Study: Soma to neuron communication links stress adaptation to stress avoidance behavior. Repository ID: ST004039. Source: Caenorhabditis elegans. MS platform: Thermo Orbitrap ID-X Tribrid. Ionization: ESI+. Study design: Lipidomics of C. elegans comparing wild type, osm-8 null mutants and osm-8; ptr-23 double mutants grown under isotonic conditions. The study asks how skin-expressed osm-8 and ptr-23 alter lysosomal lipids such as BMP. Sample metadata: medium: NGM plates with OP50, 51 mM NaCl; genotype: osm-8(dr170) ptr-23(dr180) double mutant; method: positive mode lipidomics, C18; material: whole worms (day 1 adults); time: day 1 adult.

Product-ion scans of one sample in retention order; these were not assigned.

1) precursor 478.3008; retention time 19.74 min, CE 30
above 70% of base peak: m/z 88.1119

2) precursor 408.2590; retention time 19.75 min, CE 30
above 70% of base peak: m/z 88.1120 / 195.1220
30-70%: m/z 68.6192 / 113.0592 / 108.1676

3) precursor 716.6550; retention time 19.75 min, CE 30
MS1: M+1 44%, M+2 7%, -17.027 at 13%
above 70% of base peak: m/z 88.1125 / 95.0850 / 122.9522 / 254.7793 / 133.0860
30-70%: m/z 186.0244

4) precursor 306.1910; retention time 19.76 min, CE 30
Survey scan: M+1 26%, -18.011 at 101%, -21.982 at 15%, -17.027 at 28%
above 70% of base peak: m/z 63.3742 / 103.6866 / 106.5192 / 124.5481 / 109.8352 / 146.0336 / 56.1009

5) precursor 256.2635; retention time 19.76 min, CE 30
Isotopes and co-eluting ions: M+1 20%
above 70% of base peak: m/z 256.2630
below 10%: m/z 89.6669 / 146.4186 / 141.9887

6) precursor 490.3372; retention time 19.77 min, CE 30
above 70% of base peak: m/z 88.1118
10-30%: m/z 102.1276 / 362.9427 / 65.9466

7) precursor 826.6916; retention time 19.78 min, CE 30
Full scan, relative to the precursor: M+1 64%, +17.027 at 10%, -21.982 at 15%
above 70% of base peak: m/z 121.1018 / 95.0852 / 184.0734
30-70%: m/z 540.4503 / 133.1009 / 179.1197

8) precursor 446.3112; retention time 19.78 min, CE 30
above 70% of base peak: m/z 88.1120
30-70%: m/z 102.1277
10-30%: m/z 62.1689
below 10%: m/z 305.9443 / 57.6790

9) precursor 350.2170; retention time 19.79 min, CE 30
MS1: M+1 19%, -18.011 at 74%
above 70% of base peak: m/z 147.5532 / 79.3302 / 112.5944

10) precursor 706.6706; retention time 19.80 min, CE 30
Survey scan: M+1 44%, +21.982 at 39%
above 70% of base peak: m/z 88.1119 / 193.0750
30-70%: m/z 393.3499

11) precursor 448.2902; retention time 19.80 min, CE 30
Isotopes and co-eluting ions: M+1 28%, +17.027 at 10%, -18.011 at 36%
above 70% of base peak: m/z 88.1119
below 10%: m/z 312.6809 / 165.0129 / 144.8963 / 360.7884

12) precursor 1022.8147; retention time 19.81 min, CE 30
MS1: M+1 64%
above 70% of base peak: m/z 615.5322
30-70%: m/z 310.3104
10-30%: m/z 616.5386
below 10%: m/z 620.7794

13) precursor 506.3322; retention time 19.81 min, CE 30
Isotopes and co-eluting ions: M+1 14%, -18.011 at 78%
above 70% of base peak: m/z 88.1120
below 10%: m/z 112.0164 / 95.0854 / 69.9968

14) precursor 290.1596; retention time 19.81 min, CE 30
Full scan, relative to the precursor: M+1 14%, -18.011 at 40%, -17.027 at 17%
above 70% of base peak: m/z 169.0858
30-70%: m/z 205.9852 / 187.9764 / 64.9079 / 51.0569

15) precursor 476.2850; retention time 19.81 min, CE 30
above 70% of base peak: m/z 88.1118
30-70%: m/z 102.1277
10-30%: m/z 87.4770 / 164.2373 / 64.8175 / 116.3533 / 58.1441 / 56.8035 / 374.3122

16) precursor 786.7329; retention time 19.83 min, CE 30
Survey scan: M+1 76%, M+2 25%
above 70% of base peak: m/z 88.1119
30-70%: m/z 102.1279
10-30%: m/z 184.0740
below 10%: m/z 220.1107

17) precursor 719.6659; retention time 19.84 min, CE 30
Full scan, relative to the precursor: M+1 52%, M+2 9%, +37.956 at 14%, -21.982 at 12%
above 70% of base peak: m/z 179.0536 / 466.8775 / 410.7422 / 299.8449

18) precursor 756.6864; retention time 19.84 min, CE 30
above 70% of base peak: m/z 749.4901 / 202.6470 / 108.2996 / 157.4112 / 116.0045 / 96.3647

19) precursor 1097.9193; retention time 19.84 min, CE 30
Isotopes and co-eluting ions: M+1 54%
above 70% of base peak: m/z 603.5314
30-70%: m/z 178.5311
10-30%: m/z 185.7596

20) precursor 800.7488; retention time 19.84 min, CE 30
above 70% of base peak: m/z 184.0735
30-70%: m/z 102.1279 / 533.4578 / 135.1175
10-30%: m/z 371.0894 / 325.2745 / 242.7546

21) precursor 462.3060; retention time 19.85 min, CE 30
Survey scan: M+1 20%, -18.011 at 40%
above 70% of base peak: m/z 88.1120
30-70%: m/z 102.1276
10-30%: m/z 238.9947 / 69.9421

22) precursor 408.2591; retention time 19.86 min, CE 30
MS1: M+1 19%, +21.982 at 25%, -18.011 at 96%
above 70% of base peak: m/z 88.1119 / 172.6100 / 171.2476
30-70%: m/z 135.9000 / 50.4532 / 223.4118 / 141.6220 / 55.3637

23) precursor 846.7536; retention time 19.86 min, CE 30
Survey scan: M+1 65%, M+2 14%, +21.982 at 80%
above 70% of base peak: m/z 102.1277
30-70%: m/z 184.0748 / 705.6761 / 254.1196
10-30%: m/z 102.8853

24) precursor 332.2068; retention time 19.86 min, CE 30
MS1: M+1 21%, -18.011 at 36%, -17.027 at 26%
above 70% of base peak: m/z 88.1122
30-70%: m/z 322.2627 / 279.0262 / 304.0519

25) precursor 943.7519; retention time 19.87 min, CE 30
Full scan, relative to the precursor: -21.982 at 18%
above 70% of base peak: m/z 552.7627 / 474.4279 / 669.6822 / 141.9921 / 762.3841 / 534.2187 / 240.7742 / 404.0524

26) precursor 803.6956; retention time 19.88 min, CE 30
above 70% of base peak: m/z 184.0732
30-70%: m/z 133.0867 / 95.0849 / 89.0605 / 163.1474 / 523.3612

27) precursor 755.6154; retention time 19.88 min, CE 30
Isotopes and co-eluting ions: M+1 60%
above 70% of base peak: m/z 755.6099
30-70%: m/z 84.0689 / 516.4122 / 487.3795 / 83.0849 / 465.3900 / 175.9594 / 215.2038
10-30%: m/z 88.1114

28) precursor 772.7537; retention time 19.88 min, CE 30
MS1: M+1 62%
above 70% of base peak: m/z 88.1118
30-70%: m/z 184.0735
10-30%: m/z 170.3957 / 418.5070 / 294.4214

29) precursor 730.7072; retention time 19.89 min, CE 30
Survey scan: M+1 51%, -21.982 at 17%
above 70% of base peak: m/z 339.2893
30-70%: m/z 178.0363 / 285.1046 / 674.3900

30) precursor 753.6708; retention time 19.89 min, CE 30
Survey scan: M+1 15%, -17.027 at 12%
above 70% of base peak: m/z 88.1118 / 467.3976
30-70%: m/z 95.0854 / 184.0739 / 81.0700 / 495.4386 / 121.1012 / 123.1166 / 427.9420 / 149.1332

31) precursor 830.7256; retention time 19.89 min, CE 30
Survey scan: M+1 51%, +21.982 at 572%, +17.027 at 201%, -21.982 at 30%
above 70% of base peak: m/z 184.0737
30-70%: m/z 314.9114 / 375.1174 / 546.6609

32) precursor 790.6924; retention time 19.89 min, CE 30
above 70% of base peak: m/z 184.0728 / 96.2436
30-70%: m/z 129.1411 / 641.7164 / 161.5825

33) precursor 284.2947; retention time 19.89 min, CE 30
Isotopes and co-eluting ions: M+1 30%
above 70% of base peak: m/z 284.2935
10-30%: m/z 87.1094 / 257.5046 / 99.1667 / 242.3097 / 72.8001 / 54.4298 / 80.2508

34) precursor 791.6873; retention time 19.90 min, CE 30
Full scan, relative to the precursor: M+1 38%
above 70% of base peak: m/z 184.0739
30-70%: m/z 133.0859 / 662.3047 / 711.8295

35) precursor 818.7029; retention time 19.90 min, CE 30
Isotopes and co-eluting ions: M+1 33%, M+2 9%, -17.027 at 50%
above 70% of base peak: m/z 184.0737
30-70%: m/z 363.7823 / 221.2606 / 438.1328

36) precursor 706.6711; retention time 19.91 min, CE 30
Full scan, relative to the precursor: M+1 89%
above 70% of base peak: m/z 495.2664 / 297.4843
30-70%: m/z 87.2182 / 97.4679 / 194.4079

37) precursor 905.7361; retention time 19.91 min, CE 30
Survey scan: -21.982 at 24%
above 70% of base peak: m/z 589.5198
30-70%: m/z 601.5229 / 109.1008 / 400.7566 / 326.0327 / 238.0248

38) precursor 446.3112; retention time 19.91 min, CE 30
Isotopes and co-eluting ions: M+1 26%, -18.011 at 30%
above 70% of base peak: m/z 88.1119
10-30%: m/z 102.1278 / 114.1945 / 73.3238 / 95.6373
below 10%: m/z 118.6605 / 111.8199

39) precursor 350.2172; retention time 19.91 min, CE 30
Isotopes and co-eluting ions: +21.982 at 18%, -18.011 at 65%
above 70% of base peak: m/z 289.1905 / 93.0086 / 336.9254 / 271.9933 / 57.0816

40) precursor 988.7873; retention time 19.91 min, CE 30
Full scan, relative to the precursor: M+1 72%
above 70% of base peak: m/z 434.6871 / 503.7132 / 528.7798 / 671.6235
